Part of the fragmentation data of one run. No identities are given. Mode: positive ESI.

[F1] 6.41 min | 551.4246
# mz	relative abundance (%)
551.418	100
215.080	92
507.490	84
221.113	72
260.126	70
405.063	69
385.023	66
232.140	64
360.234	64
452.876	64
532.915	64
386.810	63
485.805	63
450.182	61
161.088	60
323.096	60
455.820	60
549.906	60
235.138	59
378.812	58
291.047	57
377.960	57
303.126	55
317.174	55
397.138	55
170.090	54
191.097	54
227.040	54

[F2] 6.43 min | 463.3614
# mz	relative abundance (%)
159.086	100
230.134	76
119.082	71
294.242	71
283.123	69
121.099	68
301.179	68
188.069	67
199.096	67
383.214	64
248.127	61
355.142	61
461.192	61
155.085	60
394.194	60
166.091	59
313.207	59
109.061	58
109.103	58
191.105	55
177.084	54
187.098	54
204.925	54
375.886	54
415.185	54
209.812	53
221.112	53
433.337	53

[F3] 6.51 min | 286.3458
# mz	relative abundance (%)
284.289	100
131.084	78
243.177	78
220.931	75
226.930	73
243.041	73
205.151	70
108.087	66
225.054	66
207.091	64
284.326	61
147.115	60
158.117	60
202.931	60
244.934	58
253.160	58
163.149	57
174.895	55
226.169	55
187.093	54

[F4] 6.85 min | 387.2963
# mz	relative abundance (%)
385.287	100
385.233	59
265.139	19
385.184	16
261.181	16
135.116	15
362.922	12
137.039	12
152.147	12
324.180	12
165.023	12
217.173	12
100.073	11
172.126	11
299.165	11
137.108	11
179.001	11
197.114	11
294.898	11
251.172	10
128.142	10
190.067	10
287.136	10
313.912	10
330.173	10
365.372	10
121.102	10
193.153	10

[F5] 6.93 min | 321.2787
# mz	relative abundance (%)
319.223	100
172.976	77
255.172	68
273.123	67
285.285	67
223.129	65
235.116	65
159.004	63
175.106	63
241.003	62
68.910	59
159.116	59
193.156	59
250.116	59
119.086	57
158.974	57
194.999	57
277.144	57
99.076	56
289.100	56
175.072	55
217.053	55
233.152	55
273.185	55
256.089	54
275.979	54
304.255	54
129.070	51

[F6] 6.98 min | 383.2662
# mz	relative abundance (%)
309.200	100
326.175	85
222.152	84
363.858	79
235.202	77
380.729	77
155.093	75
269.160	75
295.076	75
324.939	75
318.730	74
347.157	73
203.109	71
107.954	70
200.091	70
235.150	70
360.847	70
275.946	68
165.125	67
177.161	67
219.075	67
255.159	67
287.109	67
167.044	66
277.041	64
381.401	63
225.123	62
304.977	62

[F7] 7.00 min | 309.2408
# mz	relative abundance (%)
45.993	100
181.106	92
209.126	92
174.947	87
255.111	85
121.098	83
230.158	83
281.280	83
193.105	82
167.012	80
109.063	78
123.116	78
291.139	78
264.116	77
280.257	77
278.945	75
250.147	73
147.117	72
284.152	72
160.117	70
266.810	70
107.081	68
210.089	68
228.094	68
265.077	68
120.963	67
122.102	67
269.908	67

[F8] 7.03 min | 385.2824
# mz	relative abundance (%)
213.082	100
322.757	100
223.025	95
284.961	85
170.106	83
269.117	81
190.025	80
328.143	80
383.261	76
231.180	75
311.194	75
329.229	73
265.087	71
301.186	69
177.087	68
313.210	68
322.153	68
383.058	68
330.307	66
203.230	64
383.031	64
201.091	63
311.132	63
332.698	63
309.204	61
310.213	61
314.917	61
357.226	61

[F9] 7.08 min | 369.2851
# mz	relative abundance (%)
309.194	100
216.077	99
367.204	95
165.041	76
284.116	74
237.083	67
143.082	64
353.093	64
367.225	64
185.133	62
211.141	62
352.424	62
369.287	62
195.105	60
288.288	60
107.046	59
151.113	59
340.160	59
349.099	59
203.075	58
329.190	58
367.139	58
205.057	57
312.130	57
291.150	56
202.098	55
270.309	55
367.273	55

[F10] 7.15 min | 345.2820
# mz	relative abundance (%)
343.223	100
343.134	82
153.089	77
165.133	67
163.075	61
299.200	59
250.145	57
270.311	53
246.119	52
148.121	51
201.086	51
119.093	50
197.129	50
149.128	48
247.076	47
258.125	47
281.131	46
286.139	46
189.154	45
343.174	45
215.060	44
180.092	43
214.909	43
235.125	43
240.892	42
325.108	42
326.337	42
215.978	41

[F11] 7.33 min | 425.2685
# mz	relative abundance (%)
289.924	100
172.090	90
288.918	70
265.107	67
187.949	55
415.733	55
212.081	53
105.068	51
291.245	50
381.273	50
380.209	49
166.093	48
220.931	48
249.100	48
288.957	48
419.145	48
207.131	47
365.194	47
282.882	46
221.053	45
423.241	45
250.185	44
387.231	44
405.144	44
165.125	43
129.066	42
210.103	42
230.926	41

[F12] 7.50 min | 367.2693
# mz	relative abundance (%)
230.117	100
352.290	95
195.127	91
225.126	91
349.944	91
277.108	88
298.877	88
223.132	86
242.132	86
320.901	86
361.918	83
339.105	79
287.312	78
315.855	78
165.072	76
237.144	76
221.151	72
135.072	71
226.963	69
230.984	69
342.202	69
352.230	69
361.245	69
246.782	66
227.086	64
307.178	64
333.364	64
345.076	62

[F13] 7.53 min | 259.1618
# mz	relative abundance (%)
257.245	100
205.108	57
137.036	52
178.087	50
191.073	48
241.835	48
217.097	47
134.102	44
178.981	44
219.090	44
256.262	44
172.098	43
123.115	43
89.936	42
170.127	41
171.115	41
188.985	41
214.171	41
205.020	40
235.920	40
241.201	40
162.005	39
195.022	39
236.954	39
137.099	38
165.054	37
189.023	37
197.025	37

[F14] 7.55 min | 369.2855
# mz	relative abundance (%)
367.222	100
313.909	20
237.076	19
257.114	19
327.697	18
121.100	18
141.965	17
220.045	17
245.152	17
201.077	16
231.123	16
191.106	16
243.081	16
323.201	16
251.125	16
150.060	15
250.989	15
297.011	15
345.989	15
100.071	15
173.132	15
142.930	15
180.983	15
288.913	15
308.159	15
367.273	15
274.130	14
158.966	14

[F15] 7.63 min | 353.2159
# mz	relative abundance (%)
271.091	100
189.013	38
272.096	20
351.248	17
331.304	16
340.722	15
119.084	14
330.206	14
294.956	14
278.331	13
282.922	13
100.085	13
259.216	12
171.000	12
259.011	12
220.931	12
335.205	12
210.109	12
188.072	11
203.154	11
322.665	11
334.214	11
161.018	11
163.103	11
193.078	11
275.195	11
292.687	11
311.197	11

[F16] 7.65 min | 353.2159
# mz	relative abundance (%)
271.093	100
189.015	45
272.101	11
171.003	8
288.920	7
338.340	7
281.141	6
349.348	5
289.098	5
95.965	5
273.108	5
130.888	5
240.102	5
335.225	5
297.890	4
320.043	4
351.239	4
190.023	4
307.152	4
340.752	4
258.099	4
73.897	4
331.305	4
142.082	4
270.986	4
343.222	4
230.893	4
247.076	4

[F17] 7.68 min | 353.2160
# mz	relative abundance (%)
271.095	100
351.253	90
334.714	40
171.002	37
353.217	36
286.996	32
345.698	30
321.198	29
189.015	27
145.066	26
213.120	26
267.157	26
306.694	26
272.087	24
265.121	23
331.300	23
159.014	22
288.919	21
179.013	21
309.219	20
313.000	19
325.188	19
351.174	19

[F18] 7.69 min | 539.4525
# mz	relative abundance (%)
281.187	100
282.191	27
299.195	16
283.194	5
300.205	4
175.080	3
498.480	3
174.065	3
299.252	3
321.145	3
138.059	3
444.384	3
153.116	3
220.935	2
237.111	2
395.307	2
281.251	2
310.863	2
323.249	2
507.279	2
203.095	2
279.186	2
284.341	2
173.055	2
192.106	2
267.124	2
288.897	2
158.969	2

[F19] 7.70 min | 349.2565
# mz	relative abundance (%)
347.252	100
271.090	44
133.067	30
330.401	30
307.209	28
147.120	27
164.127	27
191.139	27
201.125	27
303.183	27
131.084	26
177.015	26
189.011	26
270.937	26
298.980	26
95.086	25
119.080	25
273.171	25
121.100	25
163.108	25
250.179	25
309.173	25
94.071	24
183.113	24
288.924	24
347.068	24
128.946	23
247.251	23

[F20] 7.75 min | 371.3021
# mz	relative abundance (%)
369.239	100
261.120	30
109.065	28
121.097	27
163.113	25
257.041	25
189.015	24
317.211	24
268.139	23
322.790	23
328.227	23
164.106	22
343.211	22
317.158	21
350.670	21
328.252	21
352.368	21
364.155	21
109.099	20
209.058	20
238.956	20
312.253	20
314.187	20
320.922	20
238.906	20
307.261	20
202.083	19
216.909	19

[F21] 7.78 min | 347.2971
# mz	relative abundance (%)
175.118	100
128.079	95
191.177	95
345.246	94
210.909	84
345.781	83
197.114	79
54.946	78
261.161	76
261.126	75
137.094	73
163.110	73
216.891	73
107.083	71
132.991	71
171.114	71
323.083	71
231.101	70
148.084	68
310.184	68
94.965	67
185.132	65
229.148	65
267.165	65
278.892	65
332.263	65
195.113	63
299.192	63

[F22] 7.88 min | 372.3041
# mz	relative abundance (%)
370.293	100
207.137	93
156.091	91
333.877	88
147.108	86
165.128	81
309.208	74
293.189	71
175.156	69
253.129	69
229.043	67
271.855	67
338.779	67
195.993	66
151.103	62
195.030	62
152.961	60
370.245	45

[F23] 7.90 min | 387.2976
# mz	relative abundance (%)
299.162	100
369.240	28
300.164	28
385.233	19
217.116	17
257.160	15
258.162	14
269.156	12
287.160	12
301.169	11
345.236	11
181.080	10
370.240	10
218.121	9
195.090	9
385.271	9
161.094	8
302.177	8
269.183	8
382.185	8
231.136	8
298.154	8
261.140	7
324.844	7
346.247	7
339.190	7
176.117	7
353.144	7

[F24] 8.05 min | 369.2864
# mz	relative abundance (%)
367.225	100
299.145	95
235.122	70
187.025	65
193.084	65
145.096	64
366.716	62
73.999	61
203.112	61
263.124	59
109.099	58
289.814	58
157.095	57
162.936	57
265.195	57
147.040	55
311.206	55
91.988	54
347.161	54
125.019	53
243.954	53
289.066	51
343.875	51
281.151	50
137.099	49
151.106	49
286.166	49
293.209	49

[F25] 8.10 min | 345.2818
# mz	relative abundance (%)
176.119	100
343.216	100
329.243	96
133.100	63
128.059	57
135.081	53
133.069	51
151.150	45
235.131	42
117.066	42
145.096	39
159.112	39
183.126	38
203.146	36
257.187	36
233.112	35
283.199	35
343.130	34
100.131	33
148.082	33
189.083	33
279.964	33
301.218	29
302.215	24

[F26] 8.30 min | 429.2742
# mz	relative abundance (%)
226.947	100
427.299	39
227.951	23
112.060	17
390.339	15
415.258	15
243.282	14
293.921	14
158.956	14
177.163	13
238.101	13
372.144	13
127.978	13
181.074	13
275.176	13
295.938	13
247.116	12
346.174	12
345.245	12
369.190	12
323.366	12
346.011	12
388.273	12
389.262	12
328.198	11
363.239	11
192.106	11
326.203	11

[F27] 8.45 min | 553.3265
# mz	relative abundance (%)
518.777	100
232.037	91
294.935	89
495.848	87
399.225	86
401.479	84
462.869	83
119.086	81
512.481	81
216.112	80
340.888	78
339.280	77
226.951	75
418.709	75
303.134	73
429.691	73
419.178	72
107.031	70
139.070	70
178.134	70
223.129	70
350.905	70
538.966	70
288.921	69
310.181	69
347.887	69
457.110	69
490.857	69

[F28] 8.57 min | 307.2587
# mz	relative abundance (%)
305.159	100
143.080	55
162.126	50
225.915	48
293.752	47
167.887	46
281.950	45
144.082	44
187.143	44
123.115	43
200.060	43
77.018	42
231.175	42
259.089	42
155.130	41
162.862	40
211.205	40
233.174	40
197.026	39
229.146	39
192.951	38
191.153	37
295.039	37
305.218	37
207.132	35
259.855	35
263.907	35
111.039	34

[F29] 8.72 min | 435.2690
# mz	relative abundance (%)
217.082	100
241.118	31
218.086	18
242.120	6
260.127	4
259.128	4
219.091	3
215.171	3
158.960	3
219.861	2
371.185	2
313.178	2
415.367	2
133.057	2
367.295	2

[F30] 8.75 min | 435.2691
# mz	relative abundance (%)
217.080	100
241.118	30
218.084	17
195.968	9
252.882	7
179.087	7
215.212	7
223.112	7
267.169	7
378.238	7
122.865	6
216.827	6
433.185	6
109.099	6
184.038	6
157.095	6
344.149	6
433.272	6
76.987	5
193.158	5
218.157	5
305.189	5
127.113	5
171.115	5
297.148	5
357.359	5
224.141	5
237.046	5

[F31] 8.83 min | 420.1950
# mz	relative abundance (%)
240.995	100
388.114	68
390.117	51
225.972	51
242.991	44
389.113	44
261.006	41
259.003	38
212.966	37
211.050	36
260.017	32
241.997	29
266.006	28
230.981	27
203.954	26
322.056	26
386.112	26
256.017	25
269.007	25
255.994	25
307.037	22
239.986	21
272.005	21
270.007	21
168.899	20
334.077	20
201.931	20
227.968	20

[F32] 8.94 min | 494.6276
# mz	relative abundance (%)
288.920	100
492.543	44
356.906	40
226.949	38
294.934	31
241.285	31
304.866	31
145.065	29
166.132	29
301.211	28
457.256	28
257.061	28
431.174	28
371.144	27
200.773	26
325.173	26
330.897	26
378.860	26
404.220	25
217.132	25
394.800	25
293.090	24
492.318	24
195.122	23
242.285	23
90.974	23
158.961	23
491.515	23

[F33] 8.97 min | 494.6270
# mz	relative abundance (%)
288.919	100
226.951	77
362.920	33
294.941	27
356.914	25
469.207	24
336.051	23
223.010	20
414.067	20
210.115	20
250.082	20
160.987	19
430.912	19
442.325	19
460.273	19
236.039	18
85.944	17
259.043	17
295.196	17
402.868	17
409.096	17
301.207	17
410.857	17
210.938	16
258.246	16
256.298	16
395.218	16
158.958	15

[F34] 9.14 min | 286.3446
# mz	relative abundance (%)
284.293	100
268.295	36
220.929	26
170.811	16
139.115	14
125.948	13
141.163	13
106.068	12
243.224	12
243.887	12
244.084	12
233.097	11
269.298	11
257.243	11
262.328	11
263.128	11
283.784	11
269.228	11
161.094	10
257.792	10
158.929	10
221.000	10
258.230	10
284.170	10

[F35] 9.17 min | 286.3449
# mz	relative abundance (%)
284.293	100
284.329	36
220.930	32
268.295	30
198.144	23
99.114	22
243.245	21
175.143	20
148.931	20
165.064	18
241.043	17
109.103	16
269.301	11

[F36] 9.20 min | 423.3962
# mz	relative abundance (%)
420.136	100
421.149	100
201.030	98
100.963	95
143.061	93
359.243	89
155.108	88
235.138	82
356.896	80
366.214	80
416.306	80
121.100	79
412.906	77
91.052	73
212.047	73
421.262	73
357.137	71
289.923	70
395.227	66
220.932	64
319.968	64
341.087	64
379.170	64
257.978	62
323.213	62
377.219	62
288.916	52
308.902	52

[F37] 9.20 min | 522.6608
# mz	relative abundance (%)
501.297	100
519.830	84
408.232	69
252.872	64
392.316	62
270.313	61
278.139	61
304.172	58
323.159	58
299.076	56
388.843	56
412.659	56
451.270	56
478.292	56
485.348	55
520.577	39

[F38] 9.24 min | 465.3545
# mz	relative abundance (%)
432.300	100
463.373	48
434.314	44
462.339	33
203.099	28
305.215	28
432.242	27
463.275	27
177.085	27
205.113	26
442.828	26
445.370	26
308.912	25
149.131	25
159.117	25
298.087	25
284.684	24
334.227	23
204.221	22
216.919	22
273.924	22
434.277	22
387.766	22
209.122	22
390.199	22
237.167	21
348.328	21
389.315	21

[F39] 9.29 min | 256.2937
# mz	relative abundance (%)
209.187	100
238.247	41
213.914	39
165.071	37
207.169	35
254.245	32
91.910	31
118.156	30
137.960	30
184.096	30
135.115	28
192.149	27
225.938	27
226.079	27
232.902	27
252.931	27
48.937	26
177.121	26
190.165	26
219.776	26
168.170	26
121.104	25
157.110	25
215.892	25
123.116	25
216.053	25
111.114	24
45.995	23

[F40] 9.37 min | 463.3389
# mz	relative abundance (%)
445.358	100
419.888	87
461.210	85
59.992	79
308.345	78
353.279	72
398.910	71
403.365	64
329.852	63
407.870	63
273.140	62
433.302	62
292.130	60
326.978	60
291.127	59
334.343	58
452.316	58
202.177	56
260.972	56
459.297	56
173.019	55
356.908	54
422.094	54
135.051	53
135.888	53
263.125	53
215.776	51
235.141	51

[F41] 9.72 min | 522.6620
# mz	relative abundance (%)
270.313	100
184.889	99
336.194	82
200.065	77
453.287	77
318.183	74
377.691	74
474.322	71
159.112	68
327.186	68
447.788	67
425.276	65
373.282	62
390.689	62
520.284	61
520.570	61
253.252	59
347.932	59
387.211	59
320.876	58
363.146	58
424.980	58
460.291	58
349.948	56
389.286	56
479.311	56
519.313	56
385.877	55

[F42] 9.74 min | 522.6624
# mz	relative abundance (%)
270.314	100
320.865	100
255.096	74
373.279	72
517.569	72
436.182	71
297.289	66
229.921	64
184.890	63
158.961	62
199.110	61
357.212	61
359.277	61
140.138	58
450.759	58
520.267	57
336.256	53
455.168	53
519.395	53
227.038	51
467.347	51
407.830	50
520.568	49
520.335	47
216.959	46

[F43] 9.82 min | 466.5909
# mz	relative abundance (%)
226.948	100
158.964	84
242.279	69
329.253	61
330.247	60
431.283	57
352.803	50
122.055	48
133.086	48
463.222	47
354.285	46
171.115	44
310.021	43
324.886	42
463.363	42
119.082	41
410.209	41
242.244	40
262.928	40
123.077	39
183.000	39
393.307	39
335.082	39
303.230	37
343.219	37
393.856	37
464.371	37
162.875	36

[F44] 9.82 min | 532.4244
# mz	relative abundance (%)
530.518	100
521.373	90
319.794	72
194.114	64
128.950	61
226.944	60
397.014	56
469.739	55
336.804	54
158.959	50
322.859	50
363.788	50
243.945	49
289.910	49
301.336	47
430.915	47
252.844	46
530.877	46
484.166	45
421.129	44
524.799	44
529.378	41

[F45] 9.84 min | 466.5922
# mz	relative abundance (%)
226.947	100
158.962	99
123.041	81
257.275	77
327.182	77
399.202	77
160.115	73
276.161	71
310.304	71
180.010	70
464.368	68
437.174	67
199.146	65
341.326	65
203.066	64
227.945	64
265.963	64
332.811	64
400.797	64
421.340	64
137.127	62
186.139	62
242.284	62
286.836	62
352.331	62
463.782	62
233.173	61
184.876	59

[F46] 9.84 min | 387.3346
# mz	relative abundance (%)
385.223	100
320.866	57
369.355	56
46.921	54
149.021	54
153.057	54
171.084	54
349.259	48
385.290	48
286.149	46
152.047	45
291.908	45
374.167	45
180.058	42
225.039	42
354.219	42
385.173	42
252.874	38
355.228	32

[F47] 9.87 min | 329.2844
# mz	relative abundance (%)
119.084	100
286.308	78
285.216	54
165.125	46
135.115	38
173.131	35
286.843	35
137.087	33
180.194	32
286.903	31
310.304	31
279.202	31
164.050	29
257.271	29
54.959	29
133.094	29
178.882	29
203.174	28
239.229	27
245.875	27
267.205	27
281.869	27
163.111	26
314.176	26
314.275	26
161.134	25
186.984	25
291.235	25

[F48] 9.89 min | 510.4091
# mz	relative abundance (%)
508.582	100
508.368	63
275.170	48
193.164	43
465.288	43
441.299	42
474.469	42
221.924	41
442.867	40
329.191	39
308.897	38
399.241	38
329.238	36
474.322	35
306.904	34
409.274	34
446.833	34
472.797	34
289.943	34
496.811	34
421.235	33
207.074	32
422.792	32
469.790	32
240.898	31
444.875	29
445.290	29
145.099	29

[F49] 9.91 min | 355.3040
# mz	relative abundance (%)
353.242	100
326.194	35
216.918	33
312.244	24
150.129	22
185.090	22
221.942	21
173.092	20
269.226	20
121.982	20
143.090	20
259.169	20
125.132	19
220.935	19
177.167	18
213.162	18
255.172	18
181.139	17
191.065	17
285.117	17
288.920	17
295.227	17
333.299	17
187.121	17
316.974	17
158.964	17
353.159	17
130.070	16

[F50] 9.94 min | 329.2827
# mz	relative abundance (%)
286.282	100
104.101	61
217.194	47
285.215	47
139.971	46
189.059	46
247.872	46
271.921	46
279.043	46
327.196	46
269.223	45
285.084	44
327.287	44
235.199	43
313.268	43
251.195	41
304.287	41
100.953	40
263.125	40
263.881	40
90.942	39
225.811	39
107.088	37
176.931	37
187.075	37
257.188	37
285.174	37
159.074	36

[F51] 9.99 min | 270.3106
# mz	relative abundance (%)
270.309	100
168.201	57
112.119	55
123.114	54
252.268	54
156.106	52
158.958	48
183.029	48
268.270	45
192.188	42
228.143	42
184.889	40
166.063	38

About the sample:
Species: Cyanobacteria
Acquired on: maXis
Preparation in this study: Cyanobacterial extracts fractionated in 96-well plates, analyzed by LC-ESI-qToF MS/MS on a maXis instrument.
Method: LC-ESI-qToF MS/MS, maXis
Project: Cyanobacteria
Repository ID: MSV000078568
